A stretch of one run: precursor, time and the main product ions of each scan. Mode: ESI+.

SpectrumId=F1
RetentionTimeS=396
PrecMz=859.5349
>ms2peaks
- 256.1288 | 32;
- 296.1960 | 36;
- 355.1968 | 60;
- 381.2489 | 47;
- 426.2703 | 23;
- 440.2490 | 53;
- 454.2651 | 69;
- 509.3061 | 23;
- 626.4238 | 100;
- 627.4253 | 35;
- 667.3771 | 61;
- 668.3807 | 23;
- 738.4152 | 24;
- 823.4677 | 27
//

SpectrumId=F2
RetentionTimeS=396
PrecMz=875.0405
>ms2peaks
- 256.1264 | 31;
- 296.1947 | 23;
- 355.1963 | 58;
- 369.2139 | 22;
- 381.2473 | 37;
- 442.2635 | 17;
- 454.2658 | 100;
- 468.2812 | 24;
- 626.4260 | 61;
- 627.4280 | 28;
- 648.4073 | 21;
- 667.3784 | 20;
- 681.3942 | 49;
- 682.3964 | 18
//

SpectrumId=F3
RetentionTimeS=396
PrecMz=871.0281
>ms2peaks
- 256.1297 | 30;
- 296.1948 | 36;
- 355.1975 | 52;
- 369.2141 | 31;
- 381.2467 | 30;
- 440.2487 | 23;
- 454.2657 | 100;
- 455.2693 | 23;
- 468.2803 | 37;
- 626.4266 | 54;
- 648.4051 | 52;
- 649.4062 | 21;
- 667.3737 | 49;
- 681.3919 | 30
//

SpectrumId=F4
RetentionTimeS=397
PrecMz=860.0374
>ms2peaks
- 256.1320 | 27;
- 296.1973 | 34;
- 355.1977 | 66;
- 381.2502 | 40;
- 426.2736 | 20;
- 440.2484 | 19;
- 454.2650 | 100;
- 455.2690 | 23;
- 509.3137 | 23;
- 626.4225 | 86;
- 627.4300 | 31;
- 667.3792 | 34;
- 738.4156 | 18;
- 823.4704 | 17
//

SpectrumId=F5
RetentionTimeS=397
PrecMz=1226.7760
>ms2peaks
- 169.0980 | 3;
- 183.1512 | 4;
- 242.1421 | 6;
- 257.1237 | 4;
- 324.2258 | 4;
- 325.1868 | 3;
- 355.2269 | 3;
- 370.2140 | 3;
- 377.3194 | 4;
- 469.2645 | 4;
- 483.2845 | 3;
- 544.3618 | 4;
- 1222.9816 | 3;
- 1226.7791 | 100
//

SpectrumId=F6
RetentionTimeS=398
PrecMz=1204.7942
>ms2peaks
- 271.1258 | 6;
- 324.2301 | 5;
- 384.2137 | 24;
- 385.2175 | 5;
- 409.2797 | 21;
- 410.2853 | 6;
- 497.2972 | 54;
- 498.2970 | 19;
- 568.3348 | 6;
- 582.3494 | 100;
- 583.3514 | 36;
- 584.3514 | 9;
- 990.6270 | 9;
- 991.6285 | 7
//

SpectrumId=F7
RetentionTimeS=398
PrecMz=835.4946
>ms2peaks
- 142.0852 | 9;
- 271.1277 | 100;
- 272.1329 | 17;
- 282.1781 | 21;
- 356.2194 | 11;
- 367.2327 | 15;
- 384.2110 | 67;
- 385.2154 | 15;
- 398.2278 | 7;
- 469.2653 | 43;
- 470.2646 | 7;
- 483.2772 | 5;
- 575.5001 | 9;
- 576.4955 | 6
//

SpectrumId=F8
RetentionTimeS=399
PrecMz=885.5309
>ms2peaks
- 256.1274 | 34;
- 296.1952 | 29;
- 355.1958 | 23;
- 369.2117 | 50;
- 454.2635 | 88;
- 467.3155 | 21;
- 468.2787 | 30;
- 626.4258 | 21;
- 634.3879 | 18;
- 648.4028 | 100;
- 649.4077 | 38;
- 662.4162 | 21;
- 681.3913 | 51;
- 837.4842 | 20
//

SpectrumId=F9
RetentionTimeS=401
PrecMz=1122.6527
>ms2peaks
- 270.1454 | 14;
- 369.2127 | 35;
- 370.2159 | 11;
- 454.2645 | 100;
- 455.2675 | 23;
- 468.2834 | 8;
- 582.3222 | 16;
- 681.3939 | 83;
- 682.3967 | 39;
- 752.4331 | 35;
- 753.4319 | 14;
- 837.4845 | 29;
- 838.4824 | 16;
- 1122.6608 | 10
//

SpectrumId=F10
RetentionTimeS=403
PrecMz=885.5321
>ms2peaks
- 270.1453 | 50;
- 296.1946 | 29;
- 369.2103 | 82;
- 454.2675 | 92;
- 455.2705 | 30;
- 468.2802 | 82;
- 634.3912 | 54;
- 635.3885 | 29;
- 648.4064 | 100;
- 649.4018 | 26;
- 681.3883 | 54;
- 682.3953 | 21;
- 695.4132 | 27;
- 837.4912 | 30
//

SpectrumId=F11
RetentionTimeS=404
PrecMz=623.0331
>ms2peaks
- 331.9519 | 11;
- 351.9608 | 9;
- 353.9561 | 6;
- 393.9710 | 20;
- 413.9771 | 13;
- 415.9717 | 15;
- 455.9850 | 17;
- 457.9823 | 7;
- 475.9933 | 22;
- 477.9892 | 41;
- 540.0054 | 94;
- 541.0074 | 14;
- 558.0155 | 31;
- 623.0312 | 100
//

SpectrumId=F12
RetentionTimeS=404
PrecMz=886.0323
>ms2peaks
- 270.1464 | 33;
- 296.1922 | 17;
- 369.2151 | 69;
- 454.2624 | 30;
- 468.2797 | 100;
- 469.2824 | 40;
- 626.4263 | 14;
- 634.3914 | 24;
- 635.3900 | 16;
- 648.4086 | 81;
- 649.4125 | 35;
- 681.3947 | 38;
- 682.4001 | 15;
- 837.4956 | 18
//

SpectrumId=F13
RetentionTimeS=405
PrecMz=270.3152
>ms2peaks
- 100.0747 | 5;
- 102.0941 | 14;
- 121.0956 | 8;
- 154.0706 | 7;
- 166.1178 | 5;
- 184.9781 | 5;
- 194.0810 | 7;
- 199.1474 | 6;
- 213.1137 | 6;
- 230.1476 | 5;
- 232.1243 | 6;
- 254.2734 | 6;
- 268.2687 | 5;
- 270.3130 | 100
//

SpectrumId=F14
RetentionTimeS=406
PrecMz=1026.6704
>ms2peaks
- 255.1701 | 21;
- 270.2174 | 34;
- 340.2550 | 38;
- 368.2527 | 100;
- 369.2545 | 35;
- 390.2472 | 36;
- 439.3398 | 9;
- 467.3193 | 88;
- 468.3222 | 25;
- 503.3324 | 15;
- 524.3456 | 80;
- 525.3497 | 13;
- 560.3555 | 9;
- 637.4317 | 23
//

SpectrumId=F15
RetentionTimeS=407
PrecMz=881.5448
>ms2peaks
- 256.1257 | 27;
- 355.1977 | 25;
- 369.2098 | 36;
- 381.2503 | 30;
- 437.3570 | 22;
- 442.2665 | 24;
- 454.2577 | 26;
- 468.2809 | 100;
- 469.2830 | 22;
- 626.4227 | 75;
- 627.4271 | 31;
- 648.4088 | 19;
- 681.3870 | 22;
- 695.4068 | 47
//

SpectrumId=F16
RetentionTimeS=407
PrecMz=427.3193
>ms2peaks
- 133.1012 | 81;
- 145.1017 | 62;
- 151.1112 | 76;
- 157.1040 | 68;
- 173.0950 | 100;
- 177.1261 | 83;
- 187.1125 | 58;
- 197.1338 | 94;
- 202.1077 | 60;
- 203.1064 | 65;
- 209.1341 | 60;
- 237.1609 | 65;
- 247.0888 | 76;
- 409.3136 | 64
//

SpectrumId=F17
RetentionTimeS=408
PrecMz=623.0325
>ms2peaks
- 289.9429 | 8;
- 331.9506 | 12;
- 351.9593 | 8;
- 393.9695 | 24;
- 413.9745 | 16;
- 415.9715 | 14;
- 455.9861 | 22;
- 457.9798 | 8;
- 475.9929 | 22;
- 477.9877 | 38;
- 540.0052 | 100;
- 541.0061 | 12;
- 558.0161 | 35;
- 623.0321 | 86
//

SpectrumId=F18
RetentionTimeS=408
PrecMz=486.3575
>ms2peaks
- 119.0843 | 5;
- 121.1032 | 8;
- 145.0995 | 10;
- 157.1012 | 22;
- 171.0793 | 5;
- 173.0985 | 10;
- 175.1090 | 10;
- 215.1397 | 5;
- 263.0469 | 54;
- 319.1078 | 86;
- 320.1116 | 16;
- 375.1689 | 100;
- 376.1760 | 19;
- 431.2322 | 9
//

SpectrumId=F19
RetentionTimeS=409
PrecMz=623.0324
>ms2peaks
- 287.9485 | 7;
- 289.9423 | 7;
- 331.9534 | 10;
- 351.9606 | 9;
- 393.9693 | 19;
- 413.9744 | 14;
- 415.9727 | 12;
- 455.9862 | 19;
- 475.9929 | 21;
- 477.9904 | 35;
- 540.0055 | 91;
- 541.0110 | 10;
- 558.0170 | 31;
- 623.0309 | 100
//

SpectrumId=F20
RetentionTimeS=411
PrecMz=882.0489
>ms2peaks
- 270.1449 | 22;
- 296.1975 | 18;
- 369.2118 | 59;
- 370.2177 | 15;
- 381.2480 | 25;
- 442.2626 | 14;
- 468.2813 | 100;
- 469.2838 | 30;
- 509.3096 | 14;
- 596.3416 | 15;
- 626.4229 | 65;
- 627.4286 | 21;
- 695.4108 | 41;
- 696.4097 | 14
//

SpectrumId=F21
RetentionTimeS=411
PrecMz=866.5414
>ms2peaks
- 270.1440 | 27;
- 296.1921 | 35;
- 369.2116 | 82;
- 381.2510 | 27;
- 382.2591 | 20;
- 454.2585 | 27;
- 468.2805 | 100;
- 469.2856 | 22;
- 509.3074 | 36;
- 612.4130 | 26;
- 626.4274 | 99;
- 627.4246 | 33;
- 681.4035 | 52;
- 837.4818 | 32
//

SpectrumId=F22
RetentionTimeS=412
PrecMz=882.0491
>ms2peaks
- 270.1431 | 28;
- 296.1971 | 13;
- 369.2127 | 60;
- 381.2500 | 36;
- 442.2644 | 22;
- 454.2644 | 21;
- 468.2814 | 100;
- 469.2821 | 30;
- 509.3094 | 12;
- 626.4240 | 46;
- 627.4291 | 19;
- 695.4109 | 32;
- 696.4076 | 18;
- 851.4991 | 12
//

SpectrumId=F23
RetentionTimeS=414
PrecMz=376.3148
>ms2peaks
- 102.0926 | 89;
- 123.1174 | 35;
- 128.1068 | 17;
- 202.1069 | 34;
- 283.2556 | 7;
- 302.1926 | 33;
- 303.1844 | 8;
- 311.2948 | 67;
- 312.2976 | 15;
- 316.2275 | 8;
- 341.2397 | 13;
- 368.3470 | 93;
- 369.3601 | 31;
- 376.3152 | 100
//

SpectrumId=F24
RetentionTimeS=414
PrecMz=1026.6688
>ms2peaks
- 255.1652 | 29;
- 270.2153 | 22;
- 286.2282 | 15;
- 340.2614 | 31;
- 368.1640 | 14;
- 368.2527 | 100;
- 369.2478 | 21;
- 390.2444 | 33;
- 467.3208 | 79;
- 468.3193 | 27;
- 524.3476 | 45;
- 525.3368 | 15;
- 637.4222 | 22;
- 1022.6614 | 16
//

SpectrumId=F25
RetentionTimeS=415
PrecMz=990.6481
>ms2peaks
- 197.1295 | 3;
- 257.1216 | 3;
- 347.2321 | 3;
- 377.3315 | 3;
- 464.2745 | 3;
- 475.3124 | 4;
- 487.2292 | 3;
- 579.2820 | 3;
- 636.3641 | 4;
- 744.4929 | 12;
- 745.5010 | 6;
- 930.6395 | 4;
- 988.6314 | 8;
- 990.6486 | 100
//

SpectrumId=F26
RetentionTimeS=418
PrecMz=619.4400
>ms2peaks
- 289.9449 | 5;
- 331.9533 | 10;
- 351.9585 | 6;
- 393.9692 | 19;
- 413.9755 | 11;
- 415.9703 | 9;
- 455.9863 | 15;
- 457.9808 | 6;
- 475.9955 | 19;
- 477.9893 | 34;
- 540.0057 | 85;
- 541.0118 | 7;
- 558.0170 | 30;
- 619.4391 | 100
//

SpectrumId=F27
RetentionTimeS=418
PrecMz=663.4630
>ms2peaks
- 115.0862 | 19;
- 121.0648 | 9;
- 135.1195 | 5;
- 195.0989 | 7;
- 207.1084 | 7;
- 221.1140 | 5;
- 237.2231 | 6;
- 317.2019 | 7;
- 351.3008 | 13;
- 352.2819 | 7;
- 369.3092 | 10;
- 602.3324 | 5;
- 622.0329 | 17;
- 663.4645 | 100
//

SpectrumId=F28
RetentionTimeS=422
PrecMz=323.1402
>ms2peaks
- 121.0663 | 3;
- 181.0042 | 2;
- 197.0007 | 19;
- 199.0145 | 100;
- 200.0170 | 10;
- 201.0127 | 28;
- 213.0195 | 2;
- 215.0115 | 3
//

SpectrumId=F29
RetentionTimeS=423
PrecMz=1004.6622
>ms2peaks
- 245.1427 | 1;
- 489.2984 | 1;
- 497.2805 | 1;
- 519.2546 | 4;
- 520.2665 | 1;
- 531.2832 | 2;
- 626.4305 | 1;
- 758.5114 | 9;
- 759.5175 | 3;
- 760.5187 | 2;
- 944.6418 | 4;
- 945.6618 | 2;
- 1002.6404 | 2;
- 1004.6647 | 100
//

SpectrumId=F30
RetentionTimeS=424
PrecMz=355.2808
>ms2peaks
- 100.1137 | 7;
- 282.3156 | 3;
- 296.3307 | 59;
- 297.3349 | 16;
- 298.3370 | 2;
- 311.2931 | 3;
- 338.3772 | 100;
- 339.3801 | 16;
- 355.2810 | 64
//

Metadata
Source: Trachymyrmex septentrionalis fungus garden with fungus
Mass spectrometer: maXis
Material: fungus garden
Extract: dichloromethane-methanol 2:1
Method: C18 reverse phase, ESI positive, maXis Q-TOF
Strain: JKS1884
Project: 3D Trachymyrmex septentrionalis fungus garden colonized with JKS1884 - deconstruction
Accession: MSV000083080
